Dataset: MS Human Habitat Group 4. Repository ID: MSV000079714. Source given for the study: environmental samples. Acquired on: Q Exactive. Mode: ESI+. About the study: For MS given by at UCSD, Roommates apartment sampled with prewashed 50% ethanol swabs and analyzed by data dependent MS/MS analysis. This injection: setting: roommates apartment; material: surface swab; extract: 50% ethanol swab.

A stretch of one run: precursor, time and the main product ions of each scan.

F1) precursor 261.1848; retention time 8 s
m/z (Th) | relative abundance
--- | ---
261.185 | 100
149.025 | 15
205.125 | 11
118.088 | 11
116.054 | 4
163.113 | 3
113.964 | 3
87.045 | 3
123.887 | 3
143.902 | 3

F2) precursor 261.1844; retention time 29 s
m/z (Th) | relative abundance
--- | ---
261.185 | 100
149.023 | 24
205.125 | 11
87.045 | 2
116.054 | 2
91.022 | 2

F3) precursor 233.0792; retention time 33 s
m/z (Th) | relative abundance
--- | ---
113.964 | 100
233.082 | 90
215.089 | 63
131.974 | 47
90.948 | 17
211.935 | 17
99.046 | 16
171.982 | 15
85.029 | 15
188.121 | 10
207.034 | 9
132.960 | 9
216.096 | 9
207.058 | 9
174.971 | 8
136.955 | 8
94.066 | 8
163.030 | 8
130.980 | 8
95.062 | 8
150.971 | 8
186.972 | 7
111.970 | 7
185.963 | 7
131.953 | 7
199.099 | 7
149.963 | 6
132.104 | 6

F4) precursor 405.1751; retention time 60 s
m/z (Th) | relative abundance
--- | ---
245.070 | 100
217.075 | 52
199.067 | 26
303.091 | 24
263.080 | 19
227.063 | 17
151.041 | 16
246.077 | 11
227.094 | 10
188.073 | 9
359.179 | 6
104.072 | 5
177.056 | 5
341.168 | 5
167.072 | 5
345.167 | 5
235.088 | 4

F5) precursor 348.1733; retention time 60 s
m/z (Th) | relative abundance
--- | ---
151.075 | 100
217.085 | 33
189.089 | 33
86.098 | 30
144.067 | 28
218.070 | 28
132.104 | 26
125.097 | 13
85.030 | 12
171.078 | 11
152.081 | 8
126.056 | 7
223.047 | 7
142.011 | 6
95.050 | 6
123.045 | 5
91.056 | 5

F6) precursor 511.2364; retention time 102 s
m/z (Th) | relative abundance
--- | ---
511.236 | 100
349.183 | 57
350.186 | 10
140.068 | 5
349.144 | 3

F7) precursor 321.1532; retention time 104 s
m/z (Th) | relative abundance
--- | ---
303.141 | 100
321.153 | 62
304.144 | 17
303.109 | 5

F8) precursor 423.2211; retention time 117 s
m/z (Th) | relative abundance
--- | ---
423.220 | 100
139.041 | 7
123.044 | 5
361.059 | 4
291.087 | 3
405.173 | 3
86.098 | 2
165.057 | 2
273.010 | 2
147.046 | 1
209.081 | 1
234.068 | 1
163.041 | 1
406.183 | 1
122.025 | 1
124.041 | 1
292.094 | 1

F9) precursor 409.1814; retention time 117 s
m/z (Th) | relative abundance
--- | ---
391.194 | 100
278.161 | 71
392.197 | 22
368.227 | 13
279.164 | 8
89.061 | 6
86.061 | 6

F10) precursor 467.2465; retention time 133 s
m/z (Th) | relative abundance
--- | ---
435.220 | 100
436.223 | 25

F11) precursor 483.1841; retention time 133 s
m/z (Th) | relative abundance
--- | ---
87.045 | 100

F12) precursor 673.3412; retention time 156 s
m/z (Th) | relative abundance
--- | ---
673.342 | 100
181.049 | 10
137.060 | 5
89.060 | 3
151.041 | 2
327.164 | 2
655.368 | 2
163.077 | 2
614.353 | 1
133.087 | 1
86.098 | 1
97.030 | 1
133.066 | 1
85.030 | 1
325.096 | 1
184.076 | 1
539.310 | 1
523.709 | 1
615.352 | 1
109.030 | 1
87.045 | 1
182.054 | 1
177.114 | 1

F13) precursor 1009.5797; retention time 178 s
m/z (Th) | relative abundance
--- | ---
1009.575 | 100
151.040 | 1

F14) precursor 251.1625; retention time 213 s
m/z (Th) | relative abundance
--- | ---
251.162 | 100
93.070 | 11
123.046 | 11
125.098 | 9
175.112 | 9
107.086 | 9
123.081 | 9
85.065 | 8
133.101 | 8
233.157 | 8
99.046 | 7
95.086 | 7
147.117 | 6
81.070 | 6
119.086 | 6
109.101 | 6
109.066 | 6
235.133 | 6
105.070 | 6
189.127 | 6
95.050 | 6
145.101 | 5
121.103 | 5
151.112 | 5
135.081 | 4
99.081 | 4
193.122 | 4
207.138 | 4

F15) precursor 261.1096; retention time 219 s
m/z (Th) | relative abundance
--- | ---
261.113 | 100
119.087 | 5
149.098 | 5
95.087 | 5
175.078 | 5
109.103 | 4
81.071 | 4
93.071 | 4
178.065 | 4
133.103 | 4
99.046 | 3
149.026 | 3
105.072 | 3
243.105 | 3
159.118 | 3
91.056 | 3
83.087 | 3
109.066 | 3
125.097 | 3
151.076 | 3
206.059 | 2
161.097 | 2
107.086 | 2
157.102 | 2
145.103 | 2
243.141 | 2
121.066 | 2
121.102 | 2

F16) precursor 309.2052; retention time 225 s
m/z (Th) | relative abundance
--- | ---
309.208 | 100
291.200 | 88
107.086 | 68
125.096 | 66
95.086 | 65
205.122 | 60
123.081 | 58
93.070 | 56
121.101 | 49
81.070 | 49
109.101 | 48
99.045 | 46
109.065 | 46
99.081 | 43
273.189 | 40
223.136 | 40
133.101 | 38
97.065 | 38
119.086 | 38
149.096 | 38
293.215 | 37
105.070 | 36
137.096 | 35
163.114 | 35
135.080 | 35
137.060 | 35
127.112 | 35
151.112 | 34

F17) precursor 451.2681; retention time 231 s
m/z (Th) | relative abundance
--- | ---
451.268 | 100
433.256 | 9
89.060 | 7
309.166 | 7
125.096 | 7
137.060 | 6
107.087 | 6
99.046 | 6
95.086 | 5
209.079 | 5
81.070 | 5
93.070 | 5
235.093 | 5
109.066 | 5
133.086 | 4
251.126 | 4
95.050 | 4
207.103 | 4
165.093 | 4
123.081 | 4
123.043 | 4
335.182 | 4
121.103 | 3
109.103 | 3
119.087 | 3
149.098 | 3
97.066 | 3
111.082 | 3

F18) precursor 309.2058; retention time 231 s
m/z (Th) | relative abundance
--- | ---
309.209 | 100
125.096 | 79
291.200 | 73
123.080 | 64
151.112 | 62
95.086 | 58
107.086 | 58
99.044 | 55
293.216 | 52
93.070 | 51
109.101 | 45
99.081 | 45
273.189 | 45
121.101 | 44
81.070 | 41
133.101 | 40
275.205 | 39
149.096 | 39
119.086 | 38
95.050 | 37
109.066 | 34
135.080 | 34
105.071 | 33
111.082 | 33
145.103 | 31
163.112 | 31
153.091 | 31
137.096 | 30

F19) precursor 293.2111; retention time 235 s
m/z (Th) | relative abundance
--- | ---
212.118 | 100
275.205 | 98
95.086 | 85
81.070 | 82
107.086 | 82
93.070 | 73
119.061 | 68
109.101 | 68
121.101 | 68
123.082 | 66
99.045 | 64
133.101 | 60
149.096 | 59
151.114 | 59
95.051 | 54
206.157 | 54
119.086 | 53
105.070 | 53
135.082 | 53
125.096 | 53
91.056 | 49
99.082 | 47
137.096 | 45
127.113 | 44
275.168 | 43
277.220 | 43
131.086 | 40
109.065 | 40

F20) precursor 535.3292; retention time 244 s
m/z (Th) | relative abundance
--- | ---
535.328 | 100
89.060 | 12
125.096 | 12
401.217 | 11
175.098 | 8
107.086 | 8
227.127 | 8
173.081 | 7
133.086 | 7
83.086 | 6
111.081 | 6
213.111 | 6
137.060 | 6
81.070 | 6
517.320 | 6
335.182 | 6
97.102 | 6
111.045 | 6
419.243 | 6
95.086 | 6
189.114 | 5
477.285 | 5
93.070 | 5
95.050 | 5
109.102 | 5
83.050 | 4
135.080 | 4
149.097 | 4

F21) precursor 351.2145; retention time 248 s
m/z (Th) | relative abundance
--- | ---
351.214 | 100
107.086 | 5
95.086 | 5
157.124 | 4
109.101 | 4
81.070 | 4
93.070 | 4
99.044 | 3
119.086 | 3
125.096 | 3
133.103 | 3
333.205 | 3
147.117 | 3
123.082 | 3
121.101 | 3
109.065 | 3
85.065 | 3
95.050 | 2
97.065 | 2
99.081 | 2
137.096 | 2
145.101 | 2
167.106 | 2
135.081 | 2
149.096 | 2
111.081 | 2
131.087 | 2
163.114 | 2

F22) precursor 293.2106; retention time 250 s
m/z (Th) | relative abundance
--- | ---
151.112 | 100
95.050 | 77
107.049 | 75
93.070 | 70
95.086 | 65
107.086 | 64
81.071 | 55
275.205 | 52
121.101 | 47
119.086 | 43
123.081 | 43
133.101 | 43
109.101 | 42
99.081 | 42
149.096 | 39
147.117 | 38
105.070 | 38
165.127 | 36
277.220 | 35
79.055 | 34
163.112 | 32
135.117 | 32
125.098 | 32
145.101 | 30
111.081 | 30
137.096 | 29
277.184 | 29
127.112 | 28

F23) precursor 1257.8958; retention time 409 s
m/z (Th) | relative abundance
--- | ---
1257.898 | 100
173.153 | 7
115.112 | 3
117.091 | 3
1025.624 | 3
792.439 | 3
553.598 | 2
855.308 | 2
355.319 | 2
511.903 | 2
253.990 | 2
492.874 | 2
181.183 | 2

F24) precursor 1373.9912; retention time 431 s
m/z (Th) | relative abundance
--- | ---
1373.984 | 100
173.156 | 11
575.542 | 3
680.653 | 3
117.092 | 3
372.322 | 3
623.664 | 3
321.872 | 3
345.169 | 3
86.028 | 3
211.871 | 2

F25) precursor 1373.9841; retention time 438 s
m/z (Th) | relative abundance
--- | ---
1373.983 | 100
173.154 | 3
628.417 | 3
1076.888 | 2
741.924 | 2
348.950 | 2
117.092 | 2
1012.668 | 2
747.500 | 2
316.658 | 2
259.791 | 2

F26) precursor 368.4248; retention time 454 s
m/z (Th) | relative abundance
--- | ---
368.424 | 100
85.077 | 8
90.978 | 2
327.234 | 1
80.949 | 1
218.871 | 1
194.938 | 1
112.088 | 1

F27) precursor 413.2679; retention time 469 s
m/z (Th) | relative abundance
--- | ---
413.273 | 100
317.057 | 54
374.114 | 49
89.061 | 28
90.978 | 26
344.802 | 24
333.094 | 23
301.142 | 17
292.064 | 15
149.061 | 10
133.088 | 9
362.812 | 9
292.839 | 9
324.832 | 8
310.851 | 8
124.088 | 7
166.098 | 6
119.087 | 6
85.102 | 6
207.126 | 6
189.018 | 6
280.891 | 6
158.965 | 6
264.845 | 6
149.073 | 5
80.949 | 5
172.858 | 5
90.973 | 4

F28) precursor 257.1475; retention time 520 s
m/z (Th) | relative abundance
--- | ---
140.068 | 100
234.952 | 15
141.074 | 9
253.885 | 8
257.149 | 7
197.892 | 7

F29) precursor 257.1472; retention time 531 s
m/z (Th) | relative abundance
--- | ---
140.068 | 100
234.956 | 10
197.893 | 7
141.073 | 7
253.883 | 7
194.946 | 7
